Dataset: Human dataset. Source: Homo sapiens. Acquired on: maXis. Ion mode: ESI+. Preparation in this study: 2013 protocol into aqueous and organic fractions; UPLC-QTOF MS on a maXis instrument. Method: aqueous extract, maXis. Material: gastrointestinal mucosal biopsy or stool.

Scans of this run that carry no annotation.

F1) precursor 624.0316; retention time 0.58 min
vs (> 70 %): 622.0287
m (10–30 %): 540.0044
w (≤ 10 %): 624.0296 558.0140 477.9880 475.9910 455.9868 393.9681

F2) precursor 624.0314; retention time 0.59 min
vs (> 70 %): 622.0286
m (10–30 %): 540.0044
w (≤ 10 %): 558.0147 477.9881 475.9920 455.9848 393.9691

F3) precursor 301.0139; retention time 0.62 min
vs (> 70 %): 221.0583 186.0892
s (30–70 %): 185.0815
m (10–30 %): 223.0540 222.0580 219.0424 204.0310 187.0901 108.0679 107.0599
w (≤ 10 %): 224.0577 220.0479 206.0303 184.0734 170.0680 169.0623 168.0517 159.0772 158.0719 157.0763 127.0395 120.0797

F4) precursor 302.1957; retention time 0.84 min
vs (> 70 %): 186.0884
s (30–70 %): 221.0574 185.0806 108.0678
m (10–30 %): 223.0546 219.0427 206.0249 204.0309 187.0934 107.0587
w (≤ 10 %): 224.0571 222.0614 205.0330 184.0720 169.9893 169.0623 163.9662 159.0774 136.0594 133.0620 123.1161 102.0909

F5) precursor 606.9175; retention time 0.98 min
vs (> 70 %): 136.0614
s (30–70 %): 164.0555 138.0542
m (10–30 %): 560.9171 547.7628 527.1237 480.9493 462.9262 446.8781 407.8448 385.8689 330.8409 329.8353 285.9966 279.0240 236.1065 200.9307 178.0682 137.0605 135.0525 119.0325 97.0282

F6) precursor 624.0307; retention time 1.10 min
vs (> 70 %): 622.0287
m (10–30 %): 540.0045
w (≤ 10 %): 558.0132 477.9866 475.9924 455.9846 393.9694

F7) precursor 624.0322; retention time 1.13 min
vs (> 70 %): 622.0286
m (10–30 %): 540.0040
w (≤ 10 %): 624.0299 558.0142 477.9871 475.9919 455.9853 393.9687 331.9525

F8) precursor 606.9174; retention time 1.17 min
vs (> 70 %): 136.0609
m (10–30 %): 560.9078 480.9367 474.8766 425.8579 398.8321 164.0583
w (≤ 10 %): 503.3961 447.8805 446.8796 443.9244 432.3330 397.9157 367.8440 364.9675 331.0300 313.0464 231.0755 202.0675 162.0743 137.8700 137.0630

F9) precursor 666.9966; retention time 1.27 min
vs (> 70 %): 622.0256
m (10–30 %): 623.0319 540.0023
w (≤ 10 %): 656.9736 622.2203 622.1146 619.8674 603.0211 602.0363 582.9507 581.0613 562.0062 558.0131 477.9918 451.8289 432.7593 420.4167 411.9067 236.0088 228.0249 186.9614 136.0610

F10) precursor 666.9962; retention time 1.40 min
vs (> 70 %): 622.0264
m (10–30 %): 623.0258 540.0043
w (≤ 10 %): 635.8851 624.0322 622.1096 621.9177 605.8087 602.0187 559.0021 558.0186 541.0111 483.7936 477.9872 457.7676 416.7984 389.8693 354.3186 324.8495 289.9420 204.0644 136.0586

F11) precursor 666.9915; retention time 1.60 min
vs (> 70 %): 622.0251
m (10–30 %): 623.0290 540.0046
w (≤ 10 %): 622.1583 621.9027 579.6724 558.0207 551.9248 541.0030 539.7902 538.0192 515.9700 509.0087 460.9689 455.9831 437.0076 398.0742 376.7958 343.1605 232.0858 161.0648 136.0629

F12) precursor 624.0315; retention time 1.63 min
vs (> 70 %): 622.0284
m (10–30 %): 540.0045
w (≤ 10 %): 624.0315 558.0145 477.9871 475.9925 455.9857 393.9685 331.9524

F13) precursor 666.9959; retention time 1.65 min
vs (> 70 %): 622.0262
m (10–30 %): 623.0297 540.0080
w (≤ 10 %): 629.0364 622.1365 602.0245 558.0038 540.0762 519.9841 487.6662 483.9859 477.9868 415.9755 393.9766 381.7819 372.9664 371.9676 267.9335 247.9400 170.9677 167.0143 152.0557

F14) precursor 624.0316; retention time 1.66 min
vs (> 70 %): 622.0286
m (10–30 %): 540.0045
w (≤ 10 %): 624.0317 558.0145 477.9875 475.9911 455.9852 393.9679

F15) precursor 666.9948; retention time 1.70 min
vs (> 70 %): 622.0264
m (10–30 %): 623.0283 540.0057
w (≤ 10 %): 625.0096 624.0295 622.7852 602.0095 558.0117 520.0014 518.0129 478.9831 477.9854 417.3545 413.9703 315.2800 289.9418 252.9194 227.9227 207.2571 190.0534 170.0074 136.0621

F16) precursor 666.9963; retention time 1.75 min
vs (> 70 %): 622.0265
m (10–30 %): 623.0298 540.0053
w (≤ 10 %): 624.0363 622.1706 622.1223 569.8414 561.8976 558.0222 478.9762 477.9878 455.9837 439.3003 436.0235 415.9691 411.1889 393.9856 329.2278 291.0103 259.2398 147.9962 136.0600

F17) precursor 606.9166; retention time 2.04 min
vs (> 70 %): 136.0606
m (10–30 %): 560.9117 475.8912 446.8762 366.9119
w (≤ 10 %): 578.9286 562.9133 474.7295 464.8888 451.3051 425.8613 395.9239 330.8517 330.0418 329.8346 265.8943 250.0957 249.0839 246.0720 176.0551 137.0642 95.9647

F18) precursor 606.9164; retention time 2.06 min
vs (> 70 %): 136.0610
m (10–30 %): 560.9201 464.8926 446.8718 164.0542
w (≤ 10 %): 475.8822 449.6849 428.8765 425.8658 408.9251 407.8519 385.8603 348.8555 330.8458 329.8392 312.0456 232.0780 231.0781 224.9347 191.0797 137.0677 135.0735

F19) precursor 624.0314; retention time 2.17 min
vs (> 70 %): 622.0284
m (10–30 %): 540.0045
w (≤ 10 %): 624.0317 558.0146 477.9875 475.9938 455.9855 413.9749 393.9693

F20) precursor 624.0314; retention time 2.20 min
vs (> 70 %): 622.0291
m (10–30 %): 540.0047
w (≤ 10 %): 558.0158 477.9879 475.9918 455.9864 413.9738 393.9699

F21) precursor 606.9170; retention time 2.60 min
vs (> 70 %): 136.0604
m (10–30 %): 560.9083 464.8926 447.8885 446.8813 426.9785 384.9211 366.9139 231.0695 135.0530
w (≤ 10 %): 578.9213 551.2341 498.2140 418.9969 348.8807 329.1737 314.8744 254.0906 231.0303 137.0686 127.0395 119.0346

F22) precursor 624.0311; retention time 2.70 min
vs (> 70 %): 622.0289
m (10–30 %): 540.0045
w (≤ 10 %): 624.0303 558.0144 477.9876 475.9915 455.9859 413.9763 393.9687 331.9526

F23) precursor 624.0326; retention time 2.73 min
vs (> 70 %): 622.0289
m (10–30 %): 540.0042
w (≤ 10 %): 558.0145 477.9875 475.9920 455.9862 415.9700 413.9761 393.9696

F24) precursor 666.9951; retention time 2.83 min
vs (> 70 %): 622.0273
m (10–30 %): 623.0275 540.0040
w (≤ 10 %): 624.0369 621.8488 605.7941 602.0358 602.0251 602.0062 582.0081 574.8251 558.0252 554.2764 547.8185 540.9968 467.0989 370.8735 360.1683 317.1005 276.1428 274.9384 137.0653

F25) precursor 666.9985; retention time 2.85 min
vs (> 70 %): 622.0263
m (10–30 %): 623.0281 540.0042
w (≤ 10 %): 624.0182 602.0154 586.1420 557.1161 477.9849 475.9831 475.8910 459.8968 459.3896 426.2544 413.9735 394.0475 352.9432 332.9569 314.1060 307.8177 248.9146 125.9931 112.0486

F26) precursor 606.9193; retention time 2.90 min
vs (> 70 %): 136.0604
m (10–30 %): 560.9066 464.8958 462.9240 446.8780 397.8961 354.8540 329.8394 209.1100 164.0545 97.0270
w (≤ 10 %): 572.8920 501.9391 475.8831 348.8576 329.8774 311.1573 304.0489 237.1088 178.0733 110.0691 63.0843

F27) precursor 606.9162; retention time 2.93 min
vs (> 70 %): 136.0608
s (30–70 %): 560.9155
m (10–30 %): 472.1474 464.8918 462.9282 446.8785 432.8830 407.8492 405.8776 402.9236 246.0127 178.0618
w (≤ 10 %): 563.1376 531.0557 530.2681 526.2477 515.2119 447.8911 422.9406 214.9857 125.1066 119.0390

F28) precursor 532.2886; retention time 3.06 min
vs (> 70 %): 532.2899
m (10–30 %): 523.7247 399.6902 389.1502 358.0703 313.1098 287.1363 280.8912 257.1032 246.1548 229.1274 226.1083 219.1531 175.1158 171.1082 158.0924 152.0573 136.0596 130.0866 129.0968 126.9902 116.0714

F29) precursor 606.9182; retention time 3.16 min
vs (> 70 %): 136.0609
m (10–30 %): 602.0137 560.9100 555.1804 513.9813 446.8714 331.2027 312.8346 164.0553 152.0083 110.0712
w (≤ 10 %): 604.8848 565.7874 444.9130 426.1068 408.9263 395.7975 384.9162 335.9124 330.8507 326.9490 137.0639

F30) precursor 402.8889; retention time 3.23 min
vs (> 70 %): 115.9594
s (30–70 %): 311.2109 120.0786
m (10–30 %): 337.2763 326.9885 319.9778 296.9751 289.0370 250.9730 248.1124 229.9169 227.9229 226.1182 202.9615 171.1161 161.9896 155.0802 140.9971 129.9439 122.0749 116.9726 110.0726
